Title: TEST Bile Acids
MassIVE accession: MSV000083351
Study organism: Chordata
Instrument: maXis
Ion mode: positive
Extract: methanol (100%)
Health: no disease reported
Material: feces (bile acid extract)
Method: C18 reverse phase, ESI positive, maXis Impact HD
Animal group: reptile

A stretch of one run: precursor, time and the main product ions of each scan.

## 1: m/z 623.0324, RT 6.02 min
strong (>30%): 184.0733 623.0309
medium (5-30%): 185.0759 477.9897 540.0057 558.0156

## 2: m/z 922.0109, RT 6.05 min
strong (>30%): 184.0731 922.0082
medium (5-30%): 185.0775
weak (<5%): 104.1087 485.2700

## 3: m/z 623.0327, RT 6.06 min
strong (>30%): 184.0733 540.0073 623.0314
medium (5-30%): 185.0757 331.9549 393.9706 413.9767 415.9713 455.9881 475.9937 477.9898 558.0159
weak (<5%): 351.9592 541.0104

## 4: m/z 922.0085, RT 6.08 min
strong (>30%): 184.0733 922.0073
medium (5-30%): 104.1093

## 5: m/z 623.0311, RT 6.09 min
strong (>30%): 184.0733 623.0325
medium (5-30%): 185.0765 477.9890 540.0059 558.0158
weak (<5%): 541.0093

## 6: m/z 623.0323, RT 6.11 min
strong (>30%): 184.0735 477.9886 540.0063 558.0156 623.0314
medium (5-30%): 185.0769 289.9435 331.9547 351.9601 353.9543 393.9706 413.9776 415.9730 455.9849 457.9836 475.9943 541.0082
weak (<5%): 245.9384 269.9360 287.9479 290.9262 291.9373 349.9626 395.9713 478.9867 559.0215

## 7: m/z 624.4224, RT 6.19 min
strong (>30%): 184.0732 622.0285
medium (5-30%): 185.0769 477.9888 540.0063 558.0158
weak (<5%): 393.9697 455.9876 475.9933

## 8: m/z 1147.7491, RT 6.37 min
strong (>30%): 184.0734 524.3702 624.3868
medium (5-30%): 104.1073 525.3756 625.3915 688.4135 1147.7521
weak (<5%): 185.0742 546.3530 594.3744 622.4119 626.3990 686.4052

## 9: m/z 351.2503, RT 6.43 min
strong (>30%): 351.2483
medium (5-30%): 163.0190 178.0524 184.0716 203.0322 209.1143 223.1289 224.1401 264.2657 349.2353
weak (<5%): 146.0774 175.1099 235.1022

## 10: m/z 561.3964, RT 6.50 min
strong (>30%): 184.0744 561.3965
medium (5-30%): 104.1087
weak (<5%): 124.9980 126.0708 147.1032 154.0874 185.0772 186.1366 187.1095 199.1453 206.0556 214.1651 218.0580 228.1940 240.0907 277.1108 287.1000 289.1061 319.2242 343.2236 360.1519 379.2948 401.1549 478.3262 504.3229 505.3200 531.2836

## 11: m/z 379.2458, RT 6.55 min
strong (>30%): 379.2439
medium (5-30%): 184.0725
weak (<5%): 135.1176 138.9821 192.1537 209.1292 223.2031 239.1460 343.2220

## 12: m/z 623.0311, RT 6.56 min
strong (>30%): 184.0732 477.9902 540.0057 558.0162 623.0312
medium (5-30%): 289.9452 331.9551 351.9607 393.9704 413.9764 415.9720 455.9871 457.9814 475.9927 478.9860 541.0072
weak (<5%): 269.9354 287.9451 290.9300 291.9364 311.9444 329.9601 333.9470 353.9545 373.9654 395.9639 411.9789 559.0206

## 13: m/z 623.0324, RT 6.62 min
strong (>30%): 184.0736 477.9896 540.0068 558.0184 623.0316
medium (5-30%): 289.9420 290.9294 331.9545 351.9616 393.9697 413.9771 415.9716 455.9864 457.9826 475.9919 541.0057
weak (<5%): 185.0758 287.9480 329.9585 353.9550 373.9628 395.9691 411.9793 478.9836 559.0173

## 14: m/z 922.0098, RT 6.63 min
strong (>30%): 184.0736 922.0080
medium (5-30%): 185.0761 918.5005 919.4978 920.4871
weak (<5%): 104.1063 504.3165 888.5325 919.5674

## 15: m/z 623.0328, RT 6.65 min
strong (>30%): 184.0728 477.9892 540.0058 623.0328
medium (5-30%): 289.9427 331.9527 351.9620 393.9717 413.9796 415.9719 455.9868 457.9873 475.9945 478.9846 541.0090 558.0159
weak (<5%): 291.9367 353.9553 559.0164

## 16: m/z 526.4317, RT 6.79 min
strong (>30%): 133.0858 184.0734
medium (5-30%): 104.1080 177.1122 185.0769 239.1502 283.1748 327.2006 375.1751 506.3658 524.3732
weak (<5%): 134.0902 195.1211 221.1393 341.3034

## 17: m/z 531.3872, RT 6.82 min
strong (>30%): 531.3868
medium (5-30%): 184.0736
weak (<5%): 107.0858 123.0463 125.0001 137.0645 184.1226 185.0777 186.0811 199.1514 200.0869 203.1301 208.9156 240.0986 249.1796 257.1534 277.2214 307.1682 327.0585 375.1708 377.1799 391.2753

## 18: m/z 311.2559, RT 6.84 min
strong (>30%): 311.2558
medium (5-30%): 97.0666 121.1009 147.1199 149.1329
weak (<5%): 97.1050 123.1197 166.1218 208.1997 259.2125 282.1284 309.2462

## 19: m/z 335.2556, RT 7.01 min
strong (>30%): 335.2558
medium (5-30%): 184.0737 319.2285 329.2004 333.2395
weak (<5%): 147.1131 149.9612 188.1169

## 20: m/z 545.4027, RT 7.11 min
strong (>30%): 545.4011
medium (5-30%): 184.0726
weak (<5%): 104.1048 121.0975 125.0012 137.0021 141.0937 159.1209 170.0602 185.0784 189.1377 191.1354 204.0687 209.0823 252.2022 341.2988 379.2939 478.3310

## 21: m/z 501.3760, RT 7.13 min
strong (>30%): 501.3771
medium (5-30%): 184.0730
weak (<5%): 99.0464 104.1099 134.0917 185.0786 186.0738 238.1127 247.1408 251.0755 264.2624 305.1564 330.1721 348.2229 377.2186 478.3410

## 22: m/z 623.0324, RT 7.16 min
strong (>30%): 477.9908 540.0077 558.0194 623.0315
medium (5-30%): 184.0738 331.9536 351.9603 393.9699 413.9767 415.9751 455.9877 457.9853 475.9978 541.0085
weak (<5%): 269.9361 287.9473 289.9431 311.9442 325.2716 329.9577 353.9548 395.9678 478.9879 559.0168

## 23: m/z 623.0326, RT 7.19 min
strong (>30%): 477.9894 540.0059 558.0182 623.0323
medium (5-30%): 184.0731 289.9435 331.9539 351.9595 393.9702 413.9787 415.9717 455.9861 457.9847 475.9937 541.0081
weak (<5%): 269.9350 290.9281 311.9466 353.9577 373.9649 478.9787 559.0143

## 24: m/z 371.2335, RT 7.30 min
strong (>30%): 335.2565
medium (5-30%): 98.9874 107.0525 147.0797 149.1365 173.1271 179.1427 184.0723 185.1316 197.1530 207.1769 233.2188 248.0771 287.2372 305.2474 311.2950 324.3301 327.1979 336.2578 368.4130

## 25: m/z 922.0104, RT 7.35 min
strong (>30%): 184.0731 922.0110
medium (5-30%): 185.0777

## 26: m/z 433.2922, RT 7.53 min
strong (>30%): 139.0376
medium (5-30%): 173.0935 184.0730 317.2448 433.2864
weak (<5%): 119.0920 123.0813 129.0611 131.0857 137.1007 140.0390 141.0172 147.1171 167.9901 183.1689 211.1098 311.2950 318.2461

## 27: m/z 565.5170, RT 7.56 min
strong (>30%): 184.0721
medium (5-30%): 107.0873 123.0876 142.9400 150.0951 151.1115 164.1127 180.1014 183.1249 185.0796 185.1541 207.1091 225.1083 239.0936 254.0899 265.2488 277.2235 284.2939 295.1161 311.3047 319.2251 331.2274 363.2521 478.3403 549.3632 563.3555

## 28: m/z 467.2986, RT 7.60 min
strong (>30%): 184.0739 467.3002
medium (5-30%): 109.0999 111.1094 130.0759 140.0711 155.0334 283.2621 313.2731 403.2616 464.3038 465.3188
weak (<5%): 137.0501 182.1157 229.1128 229.1597 437.2968

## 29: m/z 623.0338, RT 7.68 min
strong (>30%): 184.0737 477.9896 540.0067 558.0153 623.0330
medium (5-30%): 287.9467 289.9447 329.9571 331.9554 351.9608 393.9710 413.9770 415.9748 455.9873 457.9832 475.9936 478.9884 541.0109
weak (<5%): 125.9921 269.9371 291.9398 292.9221 333.9487 353.9576 373.9657 416.9595

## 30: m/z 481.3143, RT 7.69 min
strong (>30%): 481.3135
medium (5-30%): 169.0502 184.0730 479.3396
weak (<5%): 133.0660 142.0557 161.0867 175.0331 175.1077 183.1239 186.0719 205.1239 227.1954 230.1275 248.2047 313.2885 329.2445 385.3107 413.3057 478.3538

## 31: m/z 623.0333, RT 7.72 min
strong (>30%): 184.0742 477.9901 540.0073 558.0168 623.0322
medium (5-30%): 289.9437 331.9544 351.9595 353.9561 393.9704 413.9769 415.9722 455.9871 475.9956 541.0114
weak (<5%): 269.9370 333.9521 457.9824 559.0208

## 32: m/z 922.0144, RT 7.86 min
strong (>30%): 184.0735 922.0121
medium (5-30%): 185.0776

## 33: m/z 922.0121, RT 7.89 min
strong (>30%): 184.0733 922.0098
medium (5-30%): 185.0761

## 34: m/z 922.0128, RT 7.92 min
strong (>30%): 184.0737 922.0137
medium (5-30%): 185.0765 525.3303
weak (<5%): 104.1081 509.3505

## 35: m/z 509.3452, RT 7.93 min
strong (>30%): 509.3440
medium (5-30%): 184.0746 197.0791 283.2615 313.2796 507.3636
weak (<5%): 95.0871 119.0923 135.0831 135.1150 139.1092 147.1117 149.0283 179.1058 198.0814 237.0783 256.2671 287.1678 307.2190 386.3405 401.3130 460.3215 493.4716

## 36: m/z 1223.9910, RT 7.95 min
strong (>30%): 423.3232 441.3341
medium (5-30%): 424.3265 442.3370 823.6576
weak (<5%): 425.3299 824.6611

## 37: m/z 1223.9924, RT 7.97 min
strong (>30%): 423.3231 441.3343
medium (5-30%): 424.3262 442.3373
weak (<5%): 425.3280 464.3500 823.6597

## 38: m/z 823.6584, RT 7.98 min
strong (>30%): 184.0731 423.3227
medium (5-30%): 185.0771 424.3252 441.3337 442.3378

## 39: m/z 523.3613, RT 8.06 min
strong (>30%): 184.0749 523.3613
medium (5-30%): 211.0936
weak (<5%): 104.1078 111.0838 125.0038 145.1029 146.1051 171.0989 184.1377 185.0785 209.1166 212.0969 264.2688 267.1183 310.2517 313.2758 315.2878 337.2618 410.0683 504.3426 521.3722

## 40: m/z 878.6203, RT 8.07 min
strong (>30%): 184.0740 264.2691 518.4932 536.5036
medium (5-30%): 185.0779 247.2450 252.2693 265.2727 272.2604 282.2760 506.4954 507.4937 519.5000 520.5035 537.5092
weak (<5%): 253.2691 283.2807 538.5103 860.6180 861.6204

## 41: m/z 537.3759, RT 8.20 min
strong (>30%): 537.3768
medium (5-30%): 225.1107 281.1378
weak (<5%): 104.1097 109.0993 126.0970 135.1185 184.0740 185.0757 226.1127 227.1754 256.2413 256.2668 259.1609 268.2955 282.1313 282.2816 311.2949 313.2710 314.2788 381.3013 385.3365 429.3950 495.2972 497.2971 534.4424 535.3524

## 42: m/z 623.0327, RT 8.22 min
strong (>30%): 477.9900 540.0073 623.0336
medium (5-30%): 184.0748 289.9448 331.9548 351.9612 393.9718 413.9789 415.9738 455.9869 457.9851 475.9934 541.0111 558.0176
weak (<5%): 269.9384 287.9487 291.9381 309.9518 333.9512 353.9551 395.9659 559.0206

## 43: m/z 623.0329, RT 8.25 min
strong (>30%): 477.9902 540.0073 558.0168 623.0331
medium (5-30%): 331.9544 351.9612 393.9705 413.9786 415.9739 455.9888 457.9836 475.9941 541.0098
weak (<5%): 184.0737 289.9429 353.9563 373.9668

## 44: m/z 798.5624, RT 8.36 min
strong (>30%): 184.0738
medium (5-30%): 146.9840 615.4954 616.5015 739.4860 740.4911 798.5573
weak (<5%): 185.0768 613.4781

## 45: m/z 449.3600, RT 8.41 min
strong (>30%): 449.3623
medium (5-30%): 109.1009 139.1053 147.0888 148.1224 163.1479 288.0107 389.3784 447.2910

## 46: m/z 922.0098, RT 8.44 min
strong (>30%): 184.0746 922.0107
medium (5-30%): 185.0735
weak (<5%): 181.0953 223.1522 295.9958 306.9766 373.2191 467.3607 503.3566 535.2339 535.3086 592.2698 789.9983 900.6591 919.5625 919.6375

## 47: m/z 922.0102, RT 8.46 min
strong (>30%): 184.0736 922.0110
weak (<5%): 149.1415 209.1066 305.9814 309.3020 377.2375 413.9358 441.2947 489.3897 504.4425 505.3801 507.3101 522.3613 545.9320 591.2518 623.4926 789.9843 919.6275

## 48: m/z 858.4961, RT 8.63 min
strong (>30%): 184.0739 268.0066
medium (5-30%): 185.0754 262.0455 283.9989 284.9978 313.2680 324.0337 395.1510 478.3278 479.3335 501.1318 506.2293 522.2425 562.2599 564.2549 578.2471 615.5003 739.4869 781.4088 798.5658 799.5799
weak (<5%): 186.0736 378.1631 596.2682 657.4152 740.4896 840.4742

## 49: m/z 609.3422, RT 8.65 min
strong (>30%): 609.3407
medium (5-30%): 184.0707 313.2739 606.4755
weak (<5%): 102.0972 104.1089 130.0842 153.1322 163.0719 205.1572 220.1440 221.2211 271.2112 275.1346 283.2768 293.1299 311.1715 311.3103 572.4416 607.3007 607.4136

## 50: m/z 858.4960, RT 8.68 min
strong (>30%): 184.0732 268.0032
medium (5-30%): 104.1069 185.0734 262.0590 283.9989 313.2714 426.2661 427.2660 478.3372 506.2394 522.2348 562.2505 563.2647 575.5053 596.2633 602.2519 615.5195 739.4855 740.4939 798.5604 840.4948
weak (<5%): 504.3175 505.3210 525.2460 564.2477 576.5164 856.5623

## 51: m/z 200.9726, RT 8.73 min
strong (>30%): 170.0968 171.1045
medium (5-30%): 96.9403 119.0730 121.9685 132.9604 134.0735 143.0734 156.1696 157.0915 158.1008 172.1067 181.1187 184.1178
